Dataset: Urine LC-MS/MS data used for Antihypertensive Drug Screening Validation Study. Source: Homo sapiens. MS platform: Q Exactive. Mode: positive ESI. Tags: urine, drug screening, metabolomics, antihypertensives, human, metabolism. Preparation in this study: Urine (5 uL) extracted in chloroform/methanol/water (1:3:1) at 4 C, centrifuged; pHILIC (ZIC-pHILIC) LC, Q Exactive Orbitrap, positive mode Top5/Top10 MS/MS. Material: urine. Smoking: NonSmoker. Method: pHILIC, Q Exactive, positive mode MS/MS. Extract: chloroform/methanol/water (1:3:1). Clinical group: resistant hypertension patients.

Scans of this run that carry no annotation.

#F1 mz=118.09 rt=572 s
58.0652|999
59.0732|583

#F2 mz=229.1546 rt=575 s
58.0653|100
60.0812|60
70.0651|621
96.0810|74
114.0555|44
114.0912|28
124.0763|27
142.0867|290
144.1013|91
229.1534|999

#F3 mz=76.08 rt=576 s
58.0655|999
59.0731|577

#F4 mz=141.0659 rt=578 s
54.0343|38
68.0497|65
81.0448|999
95.0602|375
123.0548|849
141.0656|152

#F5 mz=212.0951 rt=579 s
53.0024|23
58.0653|157
59.0496|32
70.0649|15
72.0806|122
88.0755|35
90.0915|93
123.0110|129
168.0683|50
212.0960|999

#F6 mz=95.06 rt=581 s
53.9978|999
54.0343|570
68.0496|148
95.0600|825

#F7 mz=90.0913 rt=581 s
55.0543|46
57.0574|34
70.0650|109
72.0811|999
90.0912|505

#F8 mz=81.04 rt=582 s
53.9978|341
54.0343|999

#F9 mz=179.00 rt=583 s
90.9162|299
96.9570|129
100.9366|69
102.9525|188
104.9682|658
106.9470|58
119.9917|999
122.9783|210
136.9940|115
160.9940|130

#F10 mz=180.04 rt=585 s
56.9652|999
97.9911|103
105.0335|58
116.0025|177

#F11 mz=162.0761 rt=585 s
55.0183|164
55.0547|61
56.0498|78
62.0601|86
70.0288|97
70.0649|62
98.0600|306
101.0230|100
126.0552|999
144.0650|442

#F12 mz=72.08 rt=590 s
55.0548|218
56.0498|16
57.0574|127
72.0810|999

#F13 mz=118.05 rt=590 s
58.0656|999
59.0732|717

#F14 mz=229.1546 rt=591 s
58.0657|91
60.0811|55
68.0497|26
70.0651|597
96.0811|59
114.0552|47
114.0912|23
142.0867|279
229.1534|999

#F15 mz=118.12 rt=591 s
58.0656|999
59.0732|602

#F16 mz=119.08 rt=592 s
58.0656|711
59.0687|999
59.0730|405
60.0767|591

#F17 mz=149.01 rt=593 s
59.0494|31
62.9293|495
73.0650|57
121.9667|37
125.9975|999

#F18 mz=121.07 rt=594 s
58.0652|184
59.0689|539
61.0398|999
104.0660|49
121.0685|318

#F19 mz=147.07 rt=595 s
64.9274|999
105.9542|46
123.9649|908

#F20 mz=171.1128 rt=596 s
57.0575|104
72.0447|78
72.0805|43
84.0804|173
89.0707|50
108.0806|115
125.1078|999
130.0870|61
154.0868|44
171.1136|835

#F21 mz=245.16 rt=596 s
70.0650|783
71.0492|224
71.0605|391
115.0859|171
116.0699|177
157.0983|169
158.0815|276
175.1078|107
203.1519|65
245.1614|999

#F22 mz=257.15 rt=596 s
74.0965|148
123.0108|42
140.0680|999
212.0955|431
257.1488|56

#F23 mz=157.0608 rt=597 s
70.0651|57
81.0449|69
82.0527|411
83.0601|324
111.0554|999
113.1069|112
157.0608|295

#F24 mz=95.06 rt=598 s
53.9978|999
54.0343|575
68.0496|105
95.0600|428

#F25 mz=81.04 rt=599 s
53.9978|309
54.0343|999

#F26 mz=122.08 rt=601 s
58.0656|173
61.0398|999
62.0370|314
62.0434|543

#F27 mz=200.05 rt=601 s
56.9652|989
98.9867|74
116.9967|386
135.0083|999
140.0131|37
153.0181|255
158.0249|79
159.0187|53
177.0287|243
182.0760|56

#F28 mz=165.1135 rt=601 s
58.0655|67
66.0341|320
107.0604|999
119.0301|251
120.0652|232
124.0867|567
137.0411|101
148.0871|699
160.0565|74
165.1129|350

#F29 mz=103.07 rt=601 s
61.0399|999
62.0371|295
62.0431|508

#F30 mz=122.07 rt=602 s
58.0652|112
61.0399|999
62.0371|403
62.0431|545
